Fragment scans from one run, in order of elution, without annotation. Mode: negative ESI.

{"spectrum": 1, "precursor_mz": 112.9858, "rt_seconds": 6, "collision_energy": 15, "m_z": [99.930, 99.924], "h": [100, 56]}

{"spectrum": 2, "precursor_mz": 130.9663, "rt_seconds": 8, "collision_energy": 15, "m_z": [92.025], "h": [100]}

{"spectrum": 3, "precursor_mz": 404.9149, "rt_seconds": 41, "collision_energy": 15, "m_z": [352.792, 316.813, 296.827, 278.857, 276.859, 260.895, 234.866, 180.909, 176.911, 176.902, 156.914, 154.915, 124.991, 96.957, 95.089, 94.925, 92.927, 78.960], "h": [29, 28, 34, 75, 52, 33, 70, 23, 38, 47, 38, 52, 25, 23, 37, 46, 100, 29]}

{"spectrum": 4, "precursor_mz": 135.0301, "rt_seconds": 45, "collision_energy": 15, "m_z": [135.028, 89.024, 87.009, 59.012], "h": [100, 40, 67, 27]}

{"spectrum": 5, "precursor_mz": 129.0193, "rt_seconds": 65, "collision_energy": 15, "m_z": [74.832], "h": [100]}

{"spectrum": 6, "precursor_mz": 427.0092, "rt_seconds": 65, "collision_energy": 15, "m_z": [289.052, 282.978, 254.859, 253.020, 249.866, 240.979, 220.943, 191.019, 188.002, 173.006, 169.052, 162.016, 160.919, 134.038, 129.016, 126.991, 111.008, 87.008], "h": [13, 22, 19, 12, 14, 13, 14, 85, 16, 13, 16, 12, 14, 12, 18, 25, 100, 21]}

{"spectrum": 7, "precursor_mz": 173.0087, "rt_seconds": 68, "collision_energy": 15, "m_z": [62.164], "h": [100]}

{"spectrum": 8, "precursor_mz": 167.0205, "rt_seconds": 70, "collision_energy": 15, "m_z": [96.019], "h": [100]}

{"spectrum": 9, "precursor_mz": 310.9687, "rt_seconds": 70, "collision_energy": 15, "m_z": [296.063, 232.983, 220.945, 195.053, 191.016, 190.939, 188.983, 180.904, 178.071, 173.008, 149.047, 141.003, 133.114, 112.010, 111.008, 108.987, 96.961, 81.019], "h": [21, 21, 25, 45, 39, 32, 23, 35, 79, 32, 20, 36, 18, 19, 100, 26, 27, 29]}

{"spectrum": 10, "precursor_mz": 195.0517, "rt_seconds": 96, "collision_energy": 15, "m_z": [195.050, 180.026, 154.049, 152.893, 138.030, 137.023, 132.033, 125.024, 111.066, 111.044, 111.039, 111.031, 111.020, 110.036, 97.028, 94.980, 94.004, 64.007], "h": [70, 78, 100, 17, 21, 88, 7, 7, 12, 12, 14, 17, 11, 24, 8, 10, 6, 8]}

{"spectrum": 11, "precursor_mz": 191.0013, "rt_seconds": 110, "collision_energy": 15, "m_z": [191.003, 180.031, 150.063, 148.042, 111.044, 111.008, 109.032], "h": [41, 100, 52, 46, 30, 25, 55]}

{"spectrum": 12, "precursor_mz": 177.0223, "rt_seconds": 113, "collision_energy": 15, "m_z": [164.034, 160.042, 137.060, 137.024, 135.043, 122.036, 107.036, 99.045, 95.025], "h": [100, 47, 22, 78, 60, 51, 57, 43, 35]}

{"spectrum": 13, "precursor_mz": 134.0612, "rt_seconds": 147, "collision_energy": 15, "m_z": [77.039], "h": [100]}

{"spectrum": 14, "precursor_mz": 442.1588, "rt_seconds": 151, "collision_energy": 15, "m_z": [395.122, 395.092, 307.130, 290.154, 270.031, 267.121, 265.108, 251.122, 249.113, 245.105, 242.011, 241.119, 219.065, 196.036, 193.050, 151.077, 151.063, 145.061], "h": [15, 25, 15, 18, 15, 27, 27, 20, 17, 23, 35, 24, 100, 17, 43, 15, 27, 46]}

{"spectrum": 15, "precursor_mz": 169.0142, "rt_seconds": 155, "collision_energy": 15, "m_z": [151.286, 151.003, 95.014, 89.855, 77.704, 76.488, 64.853], "h": [62, 38, 40, 35, 38, 100, 95]}

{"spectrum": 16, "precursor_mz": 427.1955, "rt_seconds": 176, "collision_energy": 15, "m_z": [427.193, 350.196, 306.101, 301.956, 290.143, 257.965, 251.125, 236.945, 236.107, 217.981, 187.008, 180.042, 175.112, 167.989, 162.839, 134.036, 107.050, 85.028], "h": [54, 10, 13, 14, 14, 15, 12, 11, 11, 13, 100, 16, 19, 10, 13, 39, 39, 15]}

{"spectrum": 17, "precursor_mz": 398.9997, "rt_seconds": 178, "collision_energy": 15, "m_z": [330.123, 259.148, 233.297, 219.137, 217.046, 212.006, 205.125, 189.122, 189.014, 189.003, 188.011, 187.007, 175.028, 111.013, 108.053, 107.050, 96.960, 81.951], "h": [6, 4, 4, 6, 7, 4, 5, 10, 9, 45, 44, 100, 6, 7, 18, 31, 8, 4]}

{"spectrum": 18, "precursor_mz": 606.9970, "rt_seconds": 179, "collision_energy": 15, "m_z": [518.051, 486.263, 430.024, 427.047, 397.000, 396.993, 388.143, 368.121, 245.166, 225.979, 212.000, 196.983, 189.003, 188.013, 187.007, 184.990, 107.050, 79.957], "h": [3, 3, 3, 5, 15, 4, 3, 3, 5, 4, 4, 7, 3, 10, 100, 3, 14, 4]}

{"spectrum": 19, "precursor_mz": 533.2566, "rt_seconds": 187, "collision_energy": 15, "m_z": [490.266, 467.123, 401.127, 397.106, 378.045, 356.073, 350.964, 340.902, 256.853, 249.006, 233.958, 229.052, 221.078, 207.062, 165.092, 149.976, 141.994, 133.015], "h": [29, 23, 23, 38, 47, 23, 22, 25, 28, 23, 68, 22, 100, 27, 44, 49, 22, 23]}

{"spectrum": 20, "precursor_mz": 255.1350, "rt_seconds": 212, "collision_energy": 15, "m_z": [236.141, 230.115, 211.051, 210.944, 197.120, 187.040, 157.033, 151.993, 151.924, 149.909, 148.898, 145.065, 134.025, 131.900, 126.093, 109.044, 88.004], "h": [18, 17, 21, 27, 26, 48, 26, 18, 18, 100, 22, 21, 50, 17, 20, 14, 18]}

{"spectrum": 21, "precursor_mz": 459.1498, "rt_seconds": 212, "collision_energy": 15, "m_z": [459.156, 416.069, 349.070, 346.988, 297.153, 291.060, 285.172, 258.984, 232.103, 231.078, 216.084, 215.056, 172.054, 161.073, 141.937, 114.948, 110.026, 80.065], "h": [59, 47, 68, 47, 76, 54, 73, 51, 44, 61, 53, 59, 66, 52, 46, 73, 100, 53]}

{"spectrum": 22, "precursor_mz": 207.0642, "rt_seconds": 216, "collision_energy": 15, "m_z": [151.188, 151.040, 145.931, 138.096, 138.031, 136.078, 136.048, 133.031, 131.036, 122.065, 120.059, 119.051, 107.050, 89.039], "h": [11, 18, 14, 9, 12, 12, 17, 9, 7, 13, 27, 34, 100, 7]}

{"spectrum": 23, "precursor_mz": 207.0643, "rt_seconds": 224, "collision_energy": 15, "m_z": [162.984, 161.058, 152.022, 139.076, 127.999, 126.995, 124.953, 123.043, 122.058, 111.849], "h": [43, 100, 29, 31, 30, 72, 28, 48, 46, 29]}

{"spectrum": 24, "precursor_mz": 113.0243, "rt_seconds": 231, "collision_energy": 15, "m_z": [92.008], "h": [100]}

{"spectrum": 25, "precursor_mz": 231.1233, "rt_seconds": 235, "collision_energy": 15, "m_z": [216.034, 215.067, 175.043, 173.060, 173.024, 172.106, 171.100, 171.096, 170.061, 161.097, 159.039, 149.066, 149.058, 149.023, 135.038, 134.036, 107.051, 79.018], "h": [47, 29, 53, 24, 25, 32, 100, 33, 32, 26, 29, 27, 32, 24, 82, 56, 27, 23]}

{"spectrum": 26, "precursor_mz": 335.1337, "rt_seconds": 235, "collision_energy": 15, "m_z": [282.192, 270.857, 270.140, 267.119, 256.100, 227.881, 226.851, 225.867, 211.879, 207.858, 199.006, 194.087, 193.083, 183.014, 156.893, 137.059, 125.064, 115.039], "h": [80, 41, 30, 41, 37, 100, 29, 60, 61, 39, 29, 53, 27, 39, 27, 27, 47, 46]}

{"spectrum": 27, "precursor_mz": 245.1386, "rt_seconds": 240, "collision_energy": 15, "m_z": [227.130, 226.831, 209.862, 209.121, 187.005, 183.138, 165.133, 164.048, 163.037, 152.916, 133.030], "h": [83, 59, 49, 93, 95, 41, 100, 49, 80, 51, 37]}

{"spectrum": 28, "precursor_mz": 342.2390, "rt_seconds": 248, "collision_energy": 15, "m_z": [295.948, 263.129, 232.147, 230.125, 228.078, 219.136, 218.086, 217.125, 214.063, 209.081, 197.157, 165.095, 162.956, 157.013, 134.061, 130.966, 121.032, 113.023], "h": [18, 35, 27, 23, 32, 29, 21, 19, 19, 100, 21, 31, 26, 25, 18, 16, 18, 42]}

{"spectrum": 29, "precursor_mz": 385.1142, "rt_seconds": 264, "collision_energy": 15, "m_z": [356.164, 355.161, 295.684, 266.058, 250.119, 243.879, 235.097, 225.873, 217.085, 211.135, 210.084, 209.121, 209.115, 194.933, 180.041, 125.096, 114.027, 113.024], "h": [33, 100, 37, 35, 41, 41, 38, 87, 32, 39, 34, 44, 49, 51, 33, 44, 45, 58]}

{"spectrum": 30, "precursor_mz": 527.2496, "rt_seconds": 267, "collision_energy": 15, "m_z": [488.247, 484.118, 461.169, 460.165, 351.218, 321.207, 319.188, 273.082, 250.793, 249.096, 248.958, 225.023, 223.843, 218.980, 212.024, 139.022, 129.060, 128.073], "h": [30, 23, 21, 44, 23, 100, 78, 37, 23, 22, 21, 23, 23, 22, 21, 21, 20, 25]}

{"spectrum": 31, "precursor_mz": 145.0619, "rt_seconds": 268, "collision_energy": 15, "m_z": [93.078], "h": [100]}

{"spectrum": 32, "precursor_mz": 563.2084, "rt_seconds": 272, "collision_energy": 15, "m_z": [496.235, 495.221, 387.182, 320.190, 319.190, 271.156, 270.153, 269.150, 251.138, 208.154, 207.152, 207.148, 190.091, 175.022, 145.062, 129.038, 128.057, 127.051], "h": [6, 21, 9, 6, 100, 9, 75, 97, 6, 11, 9, 10, 6, 6, 28, 6, 5, 11]}

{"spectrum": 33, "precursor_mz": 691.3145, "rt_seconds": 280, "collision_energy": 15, "m_z": [632.117, 623.023, 602.169, 558.237, 540.222, 531.155, 515.184, 420.830, 399.065, 346.158, 335.107, 285.961, 274.246, 268.122, 267.118, 255.067, 249.107, 192.913], "h": [24, 22, 22, 21, 21, 19, 21, 23, 33, 17, 26, 17, 45, 30, 71, 24, 100, 20]}

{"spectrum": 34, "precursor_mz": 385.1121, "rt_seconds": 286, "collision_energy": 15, "m_z": [321.193, 320.194, 319.764, 319.191, 275.202, 257.132, 255.174, 225.872, 211.137, 210.084, 209.111, 209.082, 193.035, 181.086, 180.913, 113.023, 99.009, 85.029], "h": [2, 15, 2, 100, 8, 3, 4, 6, 3, 2, 2, 32, 4, 2, 2, 3, 3, 3]}

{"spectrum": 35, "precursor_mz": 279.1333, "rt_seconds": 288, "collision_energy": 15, "m_z": [279.136, 264.983, 237.120, 235.029, 199.078, 189.086, 167.107, 132.046, 129.038, 128.993, 128.071, 127.997, 126.997, 122.969, 108.044], "h": [60, 18, 100, 43, 17, 22, 36, 33, 45, 17, 49, 40, 53, 23, 28]}

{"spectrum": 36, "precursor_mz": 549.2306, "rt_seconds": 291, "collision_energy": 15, "m_z": [549.233, 503.047, 459.826, 414.143, 413.143, 389.393, 367.139, 367.128, 347.158, 346.157, 345.155, 337.183, 197.005, 170.879, 116.010, 113.028, 113.022, 85.029], "h": [25, 3, 2, 8, 20, 5, 7, 3, 3, 26, 100, 2, 3, 3, 4, 4, 3, 6]}

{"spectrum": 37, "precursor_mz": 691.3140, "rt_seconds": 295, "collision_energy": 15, "m_z": [676.361, 557.760, 474.731, 445.082, 444.055, 416.018, 412.009, 393.029, 372.788, 347.951, 346.160, 345.160, 345.151, 300.928, 297.923, 262.241, 234.032, 232.943], "h": [16, 20, 34, 13, 21, 13, 16, 19, 15, 18, 22, 100, 74, 30, 23, 21, 15, 22]}

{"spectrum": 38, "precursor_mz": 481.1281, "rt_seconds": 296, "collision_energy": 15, "m_z": [417.205, 414.223, 413.146, 413.060, 347.069, 346.165, 346.158, 345.844, 345.154, 275.203, 273.082, 249.109, 236.100, 197.007, 171.946, 165.045, 85.029, 75.009], "h": [10, 9, 16, 16, 13, 11, 10, 12, 100, 12, 10, 12, 9, 17, 12, 12, 15, 11]}

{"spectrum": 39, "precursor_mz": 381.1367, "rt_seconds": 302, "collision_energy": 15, "m_z": [381.136, 277.142, 272.171, 271.165, 270.054, 207.096, 205.088, 200.898, 185.102, 180.915, 175.033, 172.994, 148.112, 132.947, 121.068, 112.987, 96.960, 71.014], "h": [100, 5, 3, 5, 4, 3, 4, 2, 3, 3, 3, 3, 3, 3, 3, 3, 12, 2]}

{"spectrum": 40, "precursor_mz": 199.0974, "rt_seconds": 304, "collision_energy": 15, "m_z": [107.257], "h": [100]}

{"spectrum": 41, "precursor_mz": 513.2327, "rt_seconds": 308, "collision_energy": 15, "m_z": [513.230, 471.111, 430.134, 423.291, 411.145, 407.091, 352.211, 340.033, 338.204, 295.985, 285.041, 264.895, 242.941, 209.219, 177.055, 174.958, 130.965, 99.009], "h": [100, 19, 24, 24, 76, 26, 28, 24, 23, 21, 30, 28, 35, 23, 26, 70, 21, 41]}

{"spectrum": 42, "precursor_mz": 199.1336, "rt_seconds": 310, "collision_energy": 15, "m_z": [199.130, 159.045, 143.071, 99.007, 98.069, 97.064], "h": [100, 51, 39, 20, 20, 40]}

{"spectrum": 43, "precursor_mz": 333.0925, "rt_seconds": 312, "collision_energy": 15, "m_z": [267.110, 266.111, 265.103, 243.883, 225.867, 221.115, 219.101, 209.871, 207.857, 189.093, 166.056, 166.052, 165.053, 163.038, 145.063, 119.982, 97.068, 96.959], "h": [5, 10, 51, 4, 11, 9, 6, 4, 8, 5, 4, 4, 100, 16, 4, 4, 8, 4]}

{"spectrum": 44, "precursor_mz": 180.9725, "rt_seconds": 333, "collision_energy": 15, "m_z": [148.896, 143.896, 139.115], "h": [79, 100, 84]}

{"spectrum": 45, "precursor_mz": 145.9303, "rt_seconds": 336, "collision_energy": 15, "m_z": [99.923], "h": [100]}

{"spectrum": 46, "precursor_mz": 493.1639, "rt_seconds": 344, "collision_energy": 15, "m_z": [493.166, 427.064, 401.096, 338.106, 337.073, 328.255, 321.117, 317.134, 316.124, 315.117, 295.147, 289.145, 281.151, 259.125, 221.083, 201.832, 146.922, 113.027], "h": [100, 13, 12, 13, 13, 13, 22, 18, 12, 20, 22, 13, 14, 11, 28, 11, 12, 12]}

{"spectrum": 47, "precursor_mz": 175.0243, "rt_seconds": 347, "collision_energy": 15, "m_z": [94.029, 85.930], "h": [92, 100]}

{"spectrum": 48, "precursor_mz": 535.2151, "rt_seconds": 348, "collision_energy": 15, "m_z": [535.217, 493.198, 490.153, 435.170, 423.132, 375.026, 333.095, 290.072, 264.871, 231.074, 216.854, 194.048, 180.921, 177.922, 131.032, 129.038, 115.004, 75.007], "h": [100, 71, 48, 46, 49, 53, 71, 59, 48, 53, 57, 51, 62, 64, 57, 48, 53, 62]}

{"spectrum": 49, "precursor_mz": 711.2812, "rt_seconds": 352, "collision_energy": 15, "m_z": [667.148, 479.503, 477.118, 472.158, 445.215, 380.718, 341.156, 327.140, 318.044, 270.154, 252.065, 229.888, 213.061, 193.036, 180.975, 179.004, 117.158, 97.013], "h": [60, 58, 91, 54, 100, 93, 61, 63, 51, 47, 46, 65, 84, 49, 74, 51, 46, 75]}

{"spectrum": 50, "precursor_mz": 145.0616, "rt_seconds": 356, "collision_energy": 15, "m_z": [94.308, 67.855, 62.065], "h": [61, 100, 100]}

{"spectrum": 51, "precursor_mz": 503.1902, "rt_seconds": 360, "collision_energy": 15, "m_z": [503.185, 457.183, 385.068, 365.064, 350.373, 331.212, 327.157, 305.099, 292.142, 284.136, 264.749, 244.098, 215.010, 201.053, 185.988, 151.061, 113.025, 67.021], "h": [100, 32, 78, 39, 33, 41, 44, 33, 33, 41, 43, 47, 41, 30, 59, 41, 74, 33]}

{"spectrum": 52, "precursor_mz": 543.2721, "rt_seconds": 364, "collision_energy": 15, "m_z": [543.270, 525.257, 512.265, 483.170, 472.533, 449.108, 448.001, 423.192, 335.222, 331.180, 318.060, 301.106, 267.035, 256.997, 235.093, 225.102, 197.107, 73.028], "h": [100, 9, 9, 7, 9, 7, 8, 8, 7, 9, 7, 13, 9, 7, 7, 7, 7, 8]}

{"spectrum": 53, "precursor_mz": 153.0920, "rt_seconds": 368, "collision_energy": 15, "m_z": [114.766], "h": [100]}

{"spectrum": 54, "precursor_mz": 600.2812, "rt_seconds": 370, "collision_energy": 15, "m_z": [600.281, 570.551, 435.134, 396.834, 293.136, 223.095, 98.957, 96.961], "h": [100, 1, 1, 1, 1, 1, 1, 7]}

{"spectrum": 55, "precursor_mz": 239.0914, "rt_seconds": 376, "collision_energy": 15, "m_z": [222.861, 221.861, 219.857, 199.078, 195.060, 195.034, 132.905], "h": [79, 75, 92, 62, 62, 100, 92]}

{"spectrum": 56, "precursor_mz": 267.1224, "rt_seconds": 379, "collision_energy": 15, "m_z": [256.051, 255.161, 251.128, 247.024, 227.812, 227.056, 203.839, 199.080, 198.067, 197.086, 191.035, 189.130, 189.053, 165.979, 159.046, 132.058, 121.028, 99.106], "h": [76, 49, 49, 70, 62, 54, 49, 68, 95, 84, 100, 54, 46, 76, 43, 97, 51, 59]}

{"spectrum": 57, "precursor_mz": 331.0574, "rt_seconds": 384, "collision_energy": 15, "m_z": [313.198, 297.151, 282.120, 276.128, 265.045, 259.131, 252.169, 251.163, 221.079, 210.993, 195.139, 189.089, 174.031, 155.107, 151.066, 147.084, 138.066, 130.066], "h": [49, 64, 100, 60, 44, 55, 44, 55, 62, 47, 47, 60, 49, 40, 75, 58, 38, 40]}

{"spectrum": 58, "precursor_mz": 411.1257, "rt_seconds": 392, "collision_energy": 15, "m_z": [367.249, 365.236, 347.189, 344.145, 335.217, 239.167, 237.146, 235.135, 195.097, 195.090, 191.074, 176.151, 167.107, 165.057, 113.024, 99.008, 85.030, 72.995], "h": [10, 8, 10, 9, 9, 33, 14, 14, 8, 9, 10, 7, 100, 10, 11, 8, 23, 12]}

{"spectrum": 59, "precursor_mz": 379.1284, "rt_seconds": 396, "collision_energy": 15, "m_z": [350.101, 317.213, 307.099, 286.113, 281.187, 247.092, 217.157, 217.038, 203.073, 191.057, 174.956, 159.109, 149.098, 136.972, 130.968, 100.941, 96.961, 96.957], "h": [36, 49, 38, 39, 50, 49, 53, 38, 100, 57, 69, 83, 68, 40, 35, 36, 87, 74]}

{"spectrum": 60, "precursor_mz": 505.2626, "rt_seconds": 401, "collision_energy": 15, "m_z": [505.261, 480.407, 438.176, 437.180, 333.204, 332.195, 332.188, 331.190, 329.172, 311.220, 211.133, 201.113, 113.024, 85.029], "h": [30, 3, 2, 4, 9, 7, 5, 100, 3, 3, 3, 2, 7, 4]}

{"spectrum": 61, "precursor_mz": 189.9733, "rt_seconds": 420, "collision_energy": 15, "m_z": [189.977, 189.971, 129.995, 129.014, 128.991, 128.040, 128.012, 128.007, 127.015, 126.997, 126.991, 126.132, 126.011, 118.045, 93.033, 79.981, 62.072], "h": [74, 49, 4, 6, 3, 3, 6, 36, 9, 17, 5, 12, 100, 8, 4, 9, 9]}

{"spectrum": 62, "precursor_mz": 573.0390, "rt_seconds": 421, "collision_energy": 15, "m_z": [538.141, 513.304, 507.251, 440.207, 439.194, 437.180, 435.328, 411.256, 407.280, 381.114, 372.096, 354.172, 317.250, 281.121, 255.070, 226.144, 215.991, 159.984], "h": [24, 27, 48, 24, 34, 30, 27, 33, 26, 29, 24, 27, 32, 100, 28, 28, 29, 25]}

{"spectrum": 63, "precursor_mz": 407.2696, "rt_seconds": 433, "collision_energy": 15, "m_z": [407.269, 389.227, 361.198, 346.284, 343.175, 341.202, 323.224, 294.796, 265.179, 249.184, 242.092, 239.133, 232.152, 229.940, 162.065, 150.026, 97.033, 72.009], "h": [100, 47, 37, 25, 32, 38, 26, 21, 24, 21, 28, 29, 38, 37, 22, 20, 25, 20]}

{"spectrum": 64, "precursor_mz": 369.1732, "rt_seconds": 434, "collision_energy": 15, "m_z": [369.173, 98.972, 98.955, 96.960], "h": [100, 1, 1, 19]}

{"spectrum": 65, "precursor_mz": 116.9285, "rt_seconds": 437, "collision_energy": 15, "m_z": [101.923, 99.928, 99.924, 63.880], "h": [100, 88, 18, 19]}

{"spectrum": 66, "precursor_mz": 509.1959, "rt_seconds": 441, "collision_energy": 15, "m_z": [466.249, 465.246, 441.209, 440.260, 431.299, 430.305, 430.296, 383.762, 369.169, 335.224, 335.214, 333.102, 331.187, 233.090, 193.985, 180.974, 98.939, 96.962], "h": [15, 100, 21, 11, 9, 10, 12, 10, 9, 19, 12, 9, 11, 12, 11, 9, 8, 31]}

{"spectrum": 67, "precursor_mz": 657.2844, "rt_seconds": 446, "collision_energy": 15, "m_z": [613.333, 595.945, 590.300, 589.298, 589.286, 529.926, 483.066, 467.226, 456.860, 413.268, 406.959, 406.937, 369.098, 353.270, 310.085, 305.039, 289.183, 112.984], "h": [50, 50, 75, 61, 38, 32, 38, 31, 32, 59, 41, 47, 40, 37, 41, 47, 100, 47]}

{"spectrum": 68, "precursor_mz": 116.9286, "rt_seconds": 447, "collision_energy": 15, "m_z": [116.930, 108.020, 100.927, 100.924, 99.924, 67.970, 60.988], "h": [12, 9, 21, 8, 100, 22, 11]}

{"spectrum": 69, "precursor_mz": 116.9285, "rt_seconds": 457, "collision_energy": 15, "m_z": [116.928, 99.926], "h": [29, 100]}

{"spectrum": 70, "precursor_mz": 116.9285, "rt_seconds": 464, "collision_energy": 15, "m_z": [116.931, 116.925, 101.930, 100.923, 99.925, 85.930], "h": [10, 7, 6, 11, 100, 10]}

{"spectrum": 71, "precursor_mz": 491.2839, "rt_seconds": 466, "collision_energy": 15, "m_z": [491.289, 473.209, 449.097, 449.009, 445.294, 406.161, 319.188, 315.248, 310.094, 309.137, 307.797, 297.122, 293.212, 274.884, 245.116, 189.005, 183.010, 116.927], "h": [61, 63, 68, 100, 87, 84, 68, 84, 53, 68, 79, 97, 95, 66, 71, 55, 50, 66]}

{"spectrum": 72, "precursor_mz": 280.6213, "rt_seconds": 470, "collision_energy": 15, "m_z": [267.084, 267.076, 251.816, 251.047, 237.056, 223.044, 220.954, 210.047, 209.026, 208.252, 171.870, 124.008, 96.960], "h": [14, 34, 16, 100, 42, 18, 29, 29, 29, 16, 26, 30, 16]}

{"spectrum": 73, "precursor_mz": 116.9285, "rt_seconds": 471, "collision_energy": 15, "m_z": [116.929, 105.014, 100.926, 99.926], "h": [93, 14, 60, 100]}

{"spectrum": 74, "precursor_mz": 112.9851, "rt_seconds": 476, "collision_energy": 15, "m_z": [99.927, 89.120], "h": [100, 75]}

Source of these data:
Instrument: Waters SYNAPT G2-S
